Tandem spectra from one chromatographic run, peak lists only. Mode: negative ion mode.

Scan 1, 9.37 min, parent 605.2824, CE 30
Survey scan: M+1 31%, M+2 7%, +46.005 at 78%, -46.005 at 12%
mz|RelativeIntensity
59.0140|87
61.0295|28
105.0556|33
121.0295|1000
122.0330|29
140.1708|13
346.1960|14
605.2825|768

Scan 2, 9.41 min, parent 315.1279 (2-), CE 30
mz|RelativeIntensity
50.0301|8
62.1231|9
79.9574|9
96.9597|17
182.7546|8
300.1041|38
311.3809|8
315.1280|1000
388.7445|8

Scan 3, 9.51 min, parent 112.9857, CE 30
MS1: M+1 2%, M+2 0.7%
mz|RelativeIntensity
50.4198|280
58.0408|284
65.6956|244
97.4359|656
97.4424|1000

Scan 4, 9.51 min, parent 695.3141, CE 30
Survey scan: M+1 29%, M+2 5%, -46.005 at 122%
mz|RelativeIntensity
61.9882|450
88.9074|549
115.0261|360
118.8495|349
163.9025|423
363.1324|1000
611.2865|865

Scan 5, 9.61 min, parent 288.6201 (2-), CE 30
mz|RelativeIntensity
56.0577|12
68.6550|39
79.9577|22
81.7147|11
96.9601|264
97.4400|27
106.9805|15
120.0817|102
124.0765|26
138.0238|19
164.0718|36
179.3680|12
187.9705|11
234.7048|11
240.6332|11
288.6198|1000
480.2798|118
481.2812|26

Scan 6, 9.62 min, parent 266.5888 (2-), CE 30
mz|RelativeIntensity
70.6769|20
79.9574|726
80.9651|25
84.9989|22
223.7740|23
243.0329|53
266.5879|1000
284.5883|23
290.1119|34
290.1433|501
291.1460|73
364.7360|24
453.2166|66

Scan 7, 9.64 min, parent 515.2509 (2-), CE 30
mz|RelativeIntensity
74.3684|80
75.0089|234
77.8579|75
85.0297|194
97.4357|195
97.4423|225
99.7026|89
113.0245|332
132.8197|89
386.8652|93
462.2379|271
462.7403|158
471.2432|200
471.7433|263
492.2515|164
771.9935|164
985.5412|1000
986.5457|432

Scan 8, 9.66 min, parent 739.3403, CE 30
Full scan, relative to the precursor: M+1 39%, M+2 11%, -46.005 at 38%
mz|RelativeIntensity
54.0821|781
378.0371|975
468.9532|814
711.0231|1000

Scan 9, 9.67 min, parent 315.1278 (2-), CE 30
mz|RelativeIntensity
54.4242|9
59.5922|9
64.1281|11
67.5417|9
68.5121|38
79.9573|30
97.4376|20
97.4434|10
100.5007|10
146.6346|10
149.2380|9
191.4705|10
300.0279|300
300.1039|28
301.0324|15
315.1277|1000
316.6342|16
607.1979|12

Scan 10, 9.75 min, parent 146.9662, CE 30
mz|RelativeIntensity
55.0553|16
58.9590|17
61.9884|1000
84.0481|16
87.9253|42
90.9335|21
101.9933|16
102.9488|145
104.9880|16
106.0388|17
123.9466|36
137.0440|17

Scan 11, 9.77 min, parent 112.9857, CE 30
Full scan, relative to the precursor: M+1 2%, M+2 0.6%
mz|RelativeIntensity
78.8785|951
81.7944|878
87.6700|931
97.4385|1000
107.8715|974
108.6064|954

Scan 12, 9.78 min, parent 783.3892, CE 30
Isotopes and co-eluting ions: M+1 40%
mz|RelativeIntensity
55.0856|896
149.0963|1000
426.3316|963
550.9371|941

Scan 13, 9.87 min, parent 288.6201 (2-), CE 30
mz|RelativeIntensity
61.5251|11
68.6548|39
77.6698|10
79.9574|85
80.9654|17
90.2809|10
95.0246|12
96.9601|179
97.4392|34
106.9805|32
120.0813|15
131.7792|11
138.0231|56
145.2906|11
288.6196|1000
334.0656|11
480.2792|72
481.2802|37

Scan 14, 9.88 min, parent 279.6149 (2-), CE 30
mz|RelativeIntensity
51.3652|17
53.5192|13
56.5886|13
69.9044|11
71.2947|12
78.0982|11
79.0010|11
96.9601|373
111.7978|12
120.4506|11
279.6145|1000
360.0002|13
360.7916|15
462.2692|193
463.2713|41
464.2730|16
527.8640|16

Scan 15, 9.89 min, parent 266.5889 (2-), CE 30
mz|RelativeIntensity
50.3708|14
59.0140|77
68.7934|35
79.9575|629
80.9651|18
97.4374|19
105.0715|15
139.0227|15
163.0762|24
223.1342|51
243.0336|20
266.5881|1000
290.1117|23
290.1436|501
291.1455|74
452.0642|15
453.2186|44
454.2197|23

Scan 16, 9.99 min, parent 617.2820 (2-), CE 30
mz|RelativeIntensity
92.1132|109
101.0248|118
108.5364|94
113.0244|105
180.1469|97
471.2493|111
552.2696|150
564.2687|295
573.2742|1000
573.7789|442
594.2799|327
811.4667|186
1069.5310|120
1129.5563|420
1130.5549|210
1189.3535|111
1189.5911|481
1190.5747|187

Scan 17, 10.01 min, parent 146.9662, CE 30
mz|RelativeIntensity
61.9884|1000
87.9255|49
102.9490|147
122.9311|16
123.9465|47

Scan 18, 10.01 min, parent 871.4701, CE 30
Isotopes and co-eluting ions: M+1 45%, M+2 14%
mz|RelativeIntensity
65.0043|908
74.8554|891
155.2353|922
224.2909|901
352.0611|747
459.5983|931
624.5096|1000

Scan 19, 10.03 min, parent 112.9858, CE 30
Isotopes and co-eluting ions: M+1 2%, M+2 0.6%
mz|RelativeIntensity
53.5562|1000
56.7460|856
73.0713|931
74.4142|966

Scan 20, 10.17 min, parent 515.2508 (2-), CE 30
mz|RelativeIntensity
75.0087|113
96.9605|94
97.4403|285
101.0245|124
113.0245|147
126.5412|85
148.0891|74
390.2174|75
396.9915|82
471.2444|75
492.2474|1000
492.7488|490
533.8438|75
548.6721|78
628.2140|78
649.3992|91
771.8376|122
781.4548|182

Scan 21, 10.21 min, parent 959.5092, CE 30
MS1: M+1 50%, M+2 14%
mz|RelativeIntensity
95.0547|729
95.9104|771
103.0431|753
119.1346|771
235.0354|673
721.1254|1000

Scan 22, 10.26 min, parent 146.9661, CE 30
mz|RelativeIntensity
61.9884|1000
76.0208|12
87.9252|19
102.9487|96
123.9464|19

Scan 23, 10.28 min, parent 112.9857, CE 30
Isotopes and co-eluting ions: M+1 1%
mz|RelativeIntensity
59.1682|400
69.0774|1000
75.1067|488
94.1065|432
97.4398|865

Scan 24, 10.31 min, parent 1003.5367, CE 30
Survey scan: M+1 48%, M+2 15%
mz|RelativeIntensity
171.2061|719
332.7480|757
351.7427|762
354.2310|886
542.2362|838
772.6252|1000

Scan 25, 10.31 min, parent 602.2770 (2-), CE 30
mz|RelativeIntensity
101.0245|124
113.0240|127
528.2580|126
537.2610|236
537.7670|124
549.2646|280
558.2686|1000
558.7711|503
579.2758|245
579.7721|192
660.1326|117
828.7611|126
913.5359|193
914.5352|129
1039.5446|197
1099.5555|461
1100.5529|139
1159.5709|213

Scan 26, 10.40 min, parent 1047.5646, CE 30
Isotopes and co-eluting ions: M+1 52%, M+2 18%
mz|RelativeIntensity
91.1200|123
97.4382|1000
156.6356|113
223.3768|167
434.9703|130
771.9506|152

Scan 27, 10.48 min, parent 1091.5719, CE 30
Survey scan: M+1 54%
mz|RelativeIntensity
110.9100|908
192.9496|897
344.7096|943
386.2044|815
499.7335|968
773.1949|1000

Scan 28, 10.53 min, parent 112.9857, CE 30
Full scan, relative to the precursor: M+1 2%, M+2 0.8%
mz|RelativeIntensity
51.0243|922
52.7235|777
53.1715|1000
78.1646|990
91.6370|996

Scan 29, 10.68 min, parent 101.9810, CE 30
mz|RelativeIntensity
78.6960|1000
84.8208|817
94.6289|883

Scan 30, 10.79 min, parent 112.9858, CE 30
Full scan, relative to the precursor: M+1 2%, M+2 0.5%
mz|RelativeIntensity
51.0456|805
54.0145|684
56.9143|643
58.0329|702
59.8990|1000
66.9324|738
67.0328|753
69.9280|842
69.9762|882
70.9363|681
76.0255|754
81.9467|792
83.0243|751
83.9061|868
94.9854|699
99.0363|899
103.8651|969
107.0942|815

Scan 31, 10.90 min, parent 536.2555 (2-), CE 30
mz|RelativeIntensity
75.0088|276
85.0295|189
113.0245|320
135.5773|117
390.2120|135
492.2474|1000
492.7522|460
513.2524|240
513.7558|165
539.1357|97
649.3925|130
781.4639|150
788.5073|106
927.3235|114
967.5237|444
968.5194|257
1027.5477|626
1028.5422|197

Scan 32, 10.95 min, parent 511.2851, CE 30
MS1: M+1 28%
mz|RelativeIntensity
61.1312|32
76.2541|37
84.5680|34
120.0125|1000
163.3785|38
239.9020|38
368.1905|356

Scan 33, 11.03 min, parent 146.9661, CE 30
mz|RelativeIntensity
58.9589|19
61.9884|1000
63.0659|17
87.9253|51
102.9486|149
113.1339|16
123.9464|35

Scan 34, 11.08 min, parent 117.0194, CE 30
mz|RelativeIntensity
50.1896|638
64.0887|770
65.0283|791
80.2578|740
87.6001|710
87.7713|701
97.4389|1000

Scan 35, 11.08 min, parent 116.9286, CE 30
mz|RelativeIntensity
50.0744|834
51.0735|1000
52.8932|914
79.9405|808

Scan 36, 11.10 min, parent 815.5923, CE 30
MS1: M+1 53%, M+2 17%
mz|RelativeIntensity
363.2903|10
407.2802|1000
408.2838|148
815.5911|20

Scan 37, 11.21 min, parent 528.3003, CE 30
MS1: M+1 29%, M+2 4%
mz|RelativeIntensity
61.0900|10
74.0245|13
96.9598|16
331.2338|10
448.3070|30
528.3013|1000

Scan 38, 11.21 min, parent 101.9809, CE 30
mz|RelativeIntensity
70.1340|1000
95.5221|919

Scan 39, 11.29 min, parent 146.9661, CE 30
mz|RelativeIntensity
58.9586|16
61.9884|1000
87.9252|58
102.9486|107
123.9468|28

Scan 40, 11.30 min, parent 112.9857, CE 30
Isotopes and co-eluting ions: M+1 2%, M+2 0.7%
mz|RelativeIntensity
82.8845|900
96.6219|1000
97.4396|988

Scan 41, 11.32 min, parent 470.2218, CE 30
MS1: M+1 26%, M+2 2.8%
mz|RelativeIntensity
61.9882|47
79.9571|56
96.9599|50
106.9808|25
121.0293|181
122.0325|92
124.0075|34
177.9896|23
292.1224|122
314.0761|97
321.8600|25
358.0624|30
380.0524|26
400.2847|21
402.0914|224
452.2120|67
470.2213|1000

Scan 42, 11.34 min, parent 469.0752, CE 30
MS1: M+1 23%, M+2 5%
mz|RelativeIntensity
68.0223|74
96.9602|24
121.0294|1000
181.0663|68
225.0555|106
292.1217|15
313.0722|477
314.0763|34
353.0645|21
357.0628|132
379.0429|71
401.0335|24
401.0473|17
401.0876|888
401.1426|22
402.0928|75
423.2762|15
469.0741|101

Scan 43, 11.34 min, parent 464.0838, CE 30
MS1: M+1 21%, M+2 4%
mz|RelativeIntensity
61.9884|1000
64.9525|78
67.9900|73
67.9939|107
74.0069|43
96.9599|82
121.0293|49
133.8975|27
161.2035|29
171.9854|32
173.9626|26
186.1935|38
242.1855|38
243.1053|33
264.8347|32
325.1834|36
345.2106|95
401.0888|90

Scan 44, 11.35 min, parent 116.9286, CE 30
mz|RelativeIntensity
77.3186|1000

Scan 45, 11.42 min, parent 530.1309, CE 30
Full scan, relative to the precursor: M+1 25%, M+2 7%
mz|RelativeIntensity
57.9715|72
68.0012|190
68.0052|312
84.0091|1000
100.1003|78
172.8299|82
390.8032|92

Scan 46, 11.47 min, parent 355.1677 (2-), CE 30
mz|RelativeIntensity
59.0138|89
59.4788|58
59.4815|67
71.0139|97
75.0087|97
85.0297|210
99.0089|53
113.0244|463
175.0253|142
267.1516|874
267.1782|59
267.6522|222
355.1687|471
422.2549|50
535.3098|1000
536.3105|259
537.3198|60
556.0031|52

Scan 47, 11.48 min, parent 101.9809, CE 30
mz|RelativeIntensity
70.2333|974
82.1515|962
84.6496|1000

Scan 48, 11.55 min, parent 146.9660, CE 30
mz|RelativeIntensity
58.9589|30
61.9884|1000
72.9159|15
87.9253|83
90.9339|15
100.9809|12
102.9486|245
123.9464|39

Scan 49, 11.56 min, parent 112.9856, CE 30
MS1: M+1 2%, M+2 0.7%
mz|RelativeIntensity
50.9861|1000
55.9777|798
57.0415|662
60.0496|795
62.0601|712
63.0656|863
64.0604|749
65.0753|745
67.9542|740
69.8789|741
72.9851|753
79.8916|673
91.0663|738
96.9540|753
96.9967|642
106.9473|720

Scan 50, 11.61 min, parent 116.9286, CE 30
mz|RelativeIntensity
76.1327|1000
79.9681|910

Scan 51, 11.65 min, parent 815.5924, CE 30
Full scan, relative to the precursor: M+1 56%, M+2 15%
mz|RelativeIntensity
67.9834|30
407.2803|1000
408.2839|144
815.5950|40

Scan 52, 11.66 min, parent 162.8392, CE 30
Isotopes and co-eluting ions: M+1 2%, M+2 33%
mz|RelativeIntensity
61.9880|27
69.9703|24
121.1159|24
162.8393|1000

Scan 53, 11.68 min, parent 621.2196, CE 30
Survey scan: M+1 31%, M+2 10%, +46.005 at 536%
mz|RelativeIntensity
59.0139|55
69.0271|31
78.9589|33
121.0294|1000
122.0324|33
124.0773|34
221.1284|27
223.2085|33
225.0563|46
255.1499|34
287.1404|34
313.0740|50
321.1467|39
336.9379|26
458.6917|29
484.6725|29
559.2917|37
621.2180|490

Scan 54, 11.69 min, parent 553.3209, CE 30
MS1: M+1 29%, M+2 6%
mz|RelativeIntensity
96.9599|58
105.1144|20
377.1865|22
479.3328|20
553.3214|1000

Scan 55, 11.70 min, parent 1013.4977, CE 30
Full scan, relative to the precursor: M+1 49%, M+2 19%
mz|RelativeIntensity
99.8918|36
112.9856|1000
119.0347|39
326.2368|31
386.2376|38
396.4845|33
666.7089|39
737.4091|49
899.5119|258
900.5146|92
947.5334|42
967.4894|241
968.4852|97

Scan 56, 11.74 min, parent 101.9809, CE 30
mz|RelativeIntensity
51.7231|850
73.9996|1000
76.4115|827

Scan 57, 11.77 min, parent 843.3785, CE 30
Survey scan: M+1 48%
mz|RelativeIntensity
61.9188|216
67.5501|183
68.4121|1000
97.4360|240
97.4415|398
104.6236|210
121.0292|348
134.2416|217
238.1914|217

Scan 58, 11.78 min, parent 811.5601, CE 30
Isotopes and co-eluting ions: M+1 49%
mz|RelativeIntensity
343.2645|12
379.2869|13
405.2646|1000
406.2681|163
811.5623|10

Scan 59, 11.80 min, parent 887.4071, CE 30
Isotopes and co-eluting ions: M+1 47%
mz|RelativeIntensity
67.9629|1000
97.4369|422
97.4432|306
113.7745|133
152.5459|148
202.1023|128
640.3821|158

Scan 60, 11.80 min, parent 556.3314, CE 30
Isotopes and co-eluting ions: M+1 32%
mz|RelativeIntensity
61.9289|6
67.9122|7
79.9573|5
556.3316|1000

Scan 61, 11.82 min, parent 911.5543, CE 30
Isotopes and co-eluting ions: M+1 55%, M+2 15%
mz|RelativeIntensity
71.0138|129
80.9656|69
85.0296|183
99.0088|121
113.0241|136
121.1334|70
125.1003|70
175.8691|70
223.2361|75
223.2586|70
295.9094|76
320.6862|86
459.1849|106
767.7794|117
772.2679|107
873.2041|84
909.8882|97
911.5497|1000

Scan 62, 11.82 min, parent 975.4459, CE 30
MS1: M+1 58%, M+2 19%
mz|RelativeIntensity
67.8944|1000
77.0294|130
109.1363|138
339.1089|134
340.3199|156
401.7516|149

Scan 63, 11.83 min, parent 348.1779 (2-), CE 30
mz|RelativeIntensity
59.0138|12
67.9076|37
67.9117|20
75.0087|132
85.0293|75
97.4355|19
97.4417|26
112.0166|11
113.0243|27
339.1723|20
348.1778|1000
521.3301|160
522.3326|39
549.3254|16
575.3340|17
621.3480|47
622.3463|17
639.1609|11

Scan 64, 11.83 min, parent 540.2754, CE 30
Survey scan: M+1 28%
mz|RelativeIntensity
74.0248|254
125.0718|467
160.0076|352
232.1717|373
240.2231|258
289.1933|356
301.1931|882
319.2036|631
322.1222|300
353.1910|1000
373.2465|290
377.2080|679
379.1678|414
405.2653|385
473.2510|450

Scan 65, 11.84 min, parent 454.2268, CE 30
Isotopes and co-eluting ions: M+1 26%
mz|RelativeIntensity
51.9593|15
79.9576|20
97.8993|19
288.9053|15
290.1430|290
295.7633|19
406.2695|25
408.2766|158
434.1081|17
454.2274|1000

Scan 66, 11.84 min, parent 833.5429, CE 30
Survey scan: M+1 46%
mz|RelativeIntensity
105.8608|326
112.0912|267
130.9650|280
302.3622|298
318.2497|297
342.9556|316
405.2616|597
833.5349|1000

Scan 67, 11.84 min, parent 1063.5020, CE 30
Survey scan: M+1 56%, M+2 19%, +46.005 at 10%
mz|RelativeIntensity
89.0248|666
121.0297|1000
326.1640|705
557.6743|820
586.3278|883
593.6253|819
663.7618|793

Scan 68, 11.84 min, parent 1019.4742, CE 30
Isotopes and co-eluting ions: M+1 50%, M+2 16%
mz|RelativeIntensity
70.6694|809
75.5610|820
96.6793|761
209.7821|766
250.5358|871
743.0870|1000
1013.1471|972

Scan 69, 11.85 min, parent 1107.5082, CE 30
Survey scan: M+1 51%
mz|RelativeIntensity
109.0891|796
200.1733|760
265.8500|798
403.3866|841
522.2205|779
700.6312|892
859.9911|841
867.5482|804
1033.8029|1000

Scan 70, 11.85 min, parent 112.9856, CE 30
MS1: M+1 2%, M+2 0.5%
mz|RelativeIntensity
57.5889|872
97.4142|1000

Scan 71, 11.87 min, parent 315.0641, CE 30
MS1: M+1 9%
mz|RelativeIntensity
69.0606|106
131.0305|144
151.0361|606
175.0201|620
195.0259|796
215.0325|1000
223.0274|133
235.0385|787
255.0446|506
275.0507|593
315.0633|299

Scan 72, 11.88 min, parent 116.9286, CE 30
mz|RelativeIntensity
51.5771|185
59.3629|193
62.9641|182
65.7001|211
68.1823|1000
97.4401|541

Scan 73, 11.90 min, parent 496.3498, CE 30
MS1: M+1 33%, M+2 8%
mz|RelativeIntensity
53.9336|163
67.9775|1000
89.0244|275
91.0034|250
111.9453|182
135.0601|185
202.8190|203
295.7212|205
496.3430|710

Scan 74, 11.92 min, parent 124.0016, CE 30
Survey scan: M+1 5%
mz|RelativeIntensity
51.3342|253
55.1684|261
68.6437|1000
90.2914|258
97.4372|451
97.4428|361
107.9885|251
109.2583|268
109.8720|298

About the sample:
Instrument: Thermo Scientific Q Exactive Plus
Accession: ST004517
